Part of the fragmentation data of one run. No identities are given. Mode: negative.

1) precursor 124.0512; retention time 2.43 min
61.985	100

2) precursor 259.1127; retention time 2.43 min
74.024	100

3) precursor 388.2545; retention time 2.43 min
41.997	100;
59.016	100;
131.065	100

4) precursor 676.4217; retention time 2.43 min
201.111	17;
224.073	35;
227.205	87;
241.218	17;
255.230	100;
283.224	17;
327.228	17;
329.244	17;
391.236	35;
480.298	52;
480.319	70;
481.299	17;
659.432	17;
676.427	17

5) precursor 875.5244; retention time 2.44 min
61.986	28;
115.041	19;
116.929	19;
141.016	19;
143.994	19;
698.499	19;
717.529	19;
745.560	28;
790.552	19;
798.601	47;
801.534	19;
872.534	38;
872.621	28;
875.537	100

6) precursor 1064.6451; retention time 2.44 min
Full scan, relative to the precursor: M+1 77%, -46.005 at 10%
74.007	8;
192.047	100;
193.051	8;
289.092	16;
307.104	8;
333.093	98;
742.547	8;
744.555	16;
872.600	8;
875.367	8;
875.508	32;
875.554	16;
875.591	16;
875.608	24

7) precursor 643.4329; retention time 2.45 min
192.043	33;
196.030	33;
227.199	33;
303.230	100;
303.250	67;
389.198	33;
407.227	33;
500.290	33;
500.306	33;
643.427	100

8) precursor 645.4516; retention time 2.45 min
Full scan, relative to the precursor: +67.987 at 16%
153.001	39;
227.209	39;
253.211	58;
255.232	39;
381.196	19;
389.207	39;
391.233	96;
391.255	19;
392.229	19;
409.228	39;
409.257	19;
643.423	39;
643.459	19;
645.460	100

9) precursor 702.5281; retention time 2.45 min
227.199	17;
239.203	5;
241.211	12;
253.213	97;
254.221	5;
255.230	13;
267.234	16;
281.248	40;
282.253	12;
466.285	7;
672.497	7;
700.461	10;
700.483	38;
700.528	100

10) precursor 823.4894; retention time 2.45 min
61.987	4;
253.220	7;
279.241	4;
281.246	41;
716.524	17;
742.536	100;
743.540	13

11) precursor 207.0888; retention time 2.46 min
44.999	25;
59.018	100;
99.008	25;
136.048	50;
179.004	25

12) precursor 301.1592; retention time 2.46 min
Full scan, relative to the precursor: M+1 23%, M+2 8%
41.997	12;
74.027	97;
81.043	6;
99.054	6;
111.055	18;
136.053	6;
154.162	12;
166.160	12;
166.169	6;
195.189	18;
223.182	100;
248.974	12;
255.171	18;
267.165	18

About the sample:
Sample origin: Homo sapiens
Mass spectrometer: ABI Sciex 6600 TripleTOF
Study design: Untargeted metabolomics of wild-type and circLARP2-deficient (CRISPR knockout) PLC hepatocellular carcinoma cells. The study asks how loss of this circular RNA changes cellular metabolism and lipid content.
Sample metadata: genotype: circLARP2 knockout; strain: PLC/PRF/5 (PLC) hepatocellular carcinoma cell line; material: Cultured cells; chromatography: HILIC; ACQUITY UPLC BEH Amide (100 x 2.1mm,1.7um)
Dataset: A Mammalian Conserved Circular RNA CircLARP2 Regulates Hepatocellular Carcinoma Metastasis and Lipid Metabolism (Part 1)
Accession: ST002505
